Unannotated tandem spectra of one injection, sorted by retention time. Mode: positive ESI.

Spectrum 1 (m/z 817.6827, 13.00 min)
#m/z height
759.601 30
759.617 48
759.632 100
759.648 66
759.656 69
759.667 42
811.667 20
817.676 93
817.688 94

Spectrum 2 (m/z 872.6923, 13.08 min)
#m/z height
814.604 28
814.616 71
814.628 67
814.636 83
814.644 71
814.652 66
814.661 47
814.681 28
872.685 93
872.698 100

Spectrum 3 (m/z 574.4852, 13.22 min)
#m/z height
59.060 100
59.064 100
60.063 50
105.990 50
149.018 50
279.150 50
329.296 50
353.142 50
358.282 50
557.423 100

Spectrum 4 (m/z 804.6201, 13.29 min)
#m/z height
746.568 14
787.673 14
804.612 100
804.620 72
804.628 82

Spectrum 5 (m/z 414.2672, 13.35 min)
#m/z height
59.058 5
88.113 14
397.287 9
414.266 100

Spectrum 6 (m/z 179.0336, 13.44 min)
#m/z height
59.049 8
59.054 8
119.050 8
120.050 8
120.971 25
179.033 100

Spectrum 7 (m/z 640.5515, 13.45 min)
#m/z height
253.275 7
578.897 7
580.874 7
623.517 13
640.556 100

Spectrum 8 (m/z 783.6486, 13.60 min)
#m/z height
603.597 7
621.589 11
765.613 11
765.629 23
765.652 23
783.643 70
783.658 100

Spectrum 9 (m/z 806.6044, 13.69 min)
#m/z height
748.612 16
806.597 99
806.605 100
806.613 41

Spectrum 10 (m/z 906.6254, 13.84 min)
#m/z height
821.632 11
821.640 11
876.688 11
906.612 91
906.633 100

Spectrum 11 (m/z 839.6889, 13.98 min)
#m/z height
787.651 14
787.694 9
839.687 100
839.695 93

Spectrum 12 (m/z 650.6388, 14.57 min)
#m/z height
632.606 51
632.617 84
632.631 100
632.652 19
650.632 95

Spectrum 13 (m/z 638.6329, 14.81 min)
#m/z height
620.603 16
620.610 32
620.621 56
620.628 100
620.635 48
638.634 95
638.641 58

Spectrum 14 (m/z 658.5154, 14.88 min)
#m/z height
598.857 24
658.516 100

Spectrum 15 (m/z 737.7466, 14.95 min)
#m/z height
432.289 15
737.747 100

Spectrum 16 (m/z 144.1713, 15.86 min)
#m/z height
60.049 18
74.104 7
102.088 11
102.091 30
102.132 7
144.173 100

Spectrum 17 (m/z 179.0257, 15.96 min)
#m/z height
72.048 10
120.973 31
120.979 47
137.996 31
161.993 16
179.025 42
179.029 100

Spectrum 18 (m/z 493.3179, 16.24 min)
#m/z height
102.129 47
103.135 30
435.247 41
435.255 94
435.264 100
435.279 70
493.311 59

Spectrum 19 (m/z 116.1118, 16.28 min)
#m/z height
72.081 5
72.086 5
74.099 100

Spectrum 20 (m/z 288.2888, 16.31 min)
#m/z height
213.150 10
213.160 16
271.244 21
271.255 16
271.260 37
271.267 26
271.274 21
288.285 63
288.290 100

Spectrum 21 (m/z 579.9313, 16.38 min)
#m/z height
301.130 22
301.140 100
301.145 65
301.150 41
302.136 38
302.144 65
302.151 51
302.158 22

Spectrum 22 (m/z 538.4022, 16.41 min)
#m/z height
283.044 11
505.106 15
521.137 26
538.398 100
538.404 62

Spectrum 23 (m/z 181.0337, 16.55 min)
#m/z height
122.968 41
122.978 41
139.991 41
139.996 58
163.964 33
163.995 41
181.035 100

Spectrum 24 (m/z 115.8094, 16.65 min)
#m/z height
72.084 4
74.099 100

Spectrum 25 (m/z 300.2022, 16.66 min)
#m/z height
59.060 4
89.060 8
133.086 8
242.034 8
283.165 24
283.174 68
283.179 100
283.203 8
300.201 52

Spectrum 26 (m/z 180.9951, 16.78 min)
#m/z height
122.968 38
122.972 38
122.984 38
139.995 77
139.998 53
163.997 31
164.000 38
180.991 46
180.995 100
180.999 53

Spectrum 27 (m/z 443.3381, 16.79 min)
#m/z height
301.139 16
383.230 8
385.168 8
443.336 100

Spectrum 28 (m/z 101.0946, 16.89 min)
#m/z height
55.056 32
59.050 32
59.060 66
59.066 32
59.074 16
60.044 16
71.069 16
71.079 16
101.092 84
101.096 100

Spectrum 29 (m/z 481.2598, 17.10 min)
#m/z height
481.238 19
481.257 47
481.263 66
481.269 37
481.282 24
481.390 60
481.396 90
481.409 100
481.421 42
481.427 29

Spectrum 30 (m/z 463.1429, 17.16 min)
#m/z height
405.228 20
430.092 33
446.103 40
446.111 54
446.120 100
446.126 67
446.135 33
463.141 46
463.150 54

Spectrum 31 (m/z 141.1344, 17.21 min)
#m/z height
69.035 12
82.028 24
84.083 74
95.091 12
96.083 12
99.057 24
99.977 12
100.070 12
141.134 100

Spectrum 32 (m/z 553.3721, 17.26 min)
#m/z height
553.193 32
553.213 27
553.286 32
553.340 42
553.353 47
553.366 100
553.373 95
553.383 73
553.393 58
553.403 37

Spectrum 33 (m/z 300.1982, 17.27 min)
#m/z height
89.061 11
133.089 11
177.112 11
283.158 17
283.165 45
283.172 100
283.179 55
283.184 50
300.194 39
300.199 45

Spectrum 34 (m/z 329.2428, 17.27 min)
#m/z height
98.979 33
98.986 33
174.986 25
174.995 50
176.986 33
250.998 33
252.992 41
253.003 50
329.239 100

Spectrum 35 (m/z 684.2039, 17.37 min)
#m/z height
429.084 8
684.200 100
684.207 61

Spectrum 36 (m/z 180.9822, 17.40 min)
#m/z height
122.970 37
122.976 73
139.968 28
139.997 63
140.000 100
180.980 54

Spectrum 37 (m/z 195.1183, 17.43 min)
#m/z height
75.045 16
89.056 33
89.061 51
133.084 33
195.117 100

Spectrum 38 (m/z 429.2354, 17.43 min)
#m/z height
59.061 20
59.065 20
341.020 13
371.173 13
429.233 100

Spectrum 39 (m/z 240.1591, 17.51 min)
#m/z height
127.087 67
138.003 51
179.026 67
180.021 84
240.159 100

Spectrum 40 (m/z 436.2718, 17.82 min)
#m/z height
271.965 15
359.297 21
375.962 10
377.122 15
377.133 27
378.132 10
378.220 10
391.276 10
436.269 63
436.275 100

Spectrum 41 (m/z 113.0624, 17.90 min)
#m/z height
56.055 50
58.066 50
69.040 50
69.046 50
69.051 100
69.061 50
70.071 50
84.063 50
84.078 50
85.025 50

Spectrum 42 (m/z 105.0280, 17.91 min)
#m/z height
62.981 4
62.989 8
70.070 4
77.041 8
77.973 4
105.026 100
105.029 77

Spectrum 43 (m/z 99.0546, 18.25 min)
#m/z height
54.987 100
55.003 28
58.067 86
58.075 28
71.054 28
72.046 28
99.051 44
99.056 86

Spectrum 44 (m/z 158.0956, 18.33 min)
#m/z height
97.995 12
98.960 13
98.971 68
98.974 94
98.978 100
98.985 32
140.037 12
158.093 25
158.098 31

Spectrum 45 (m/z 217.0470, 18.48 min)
#m/z height
55.063 20
98.974 39
111.112 39
158.008 80
158.013 100
217.043 61
217.047 80

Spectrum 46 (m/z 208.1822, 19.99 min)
#m/z height
166.132 45
166.137 45
191.129 27
208.183 100

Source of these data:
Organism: Homo sapiens
Preparation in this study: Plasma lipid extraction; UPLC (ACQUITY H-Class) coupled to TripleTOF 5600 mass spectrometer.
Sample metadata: material: plasma
Title: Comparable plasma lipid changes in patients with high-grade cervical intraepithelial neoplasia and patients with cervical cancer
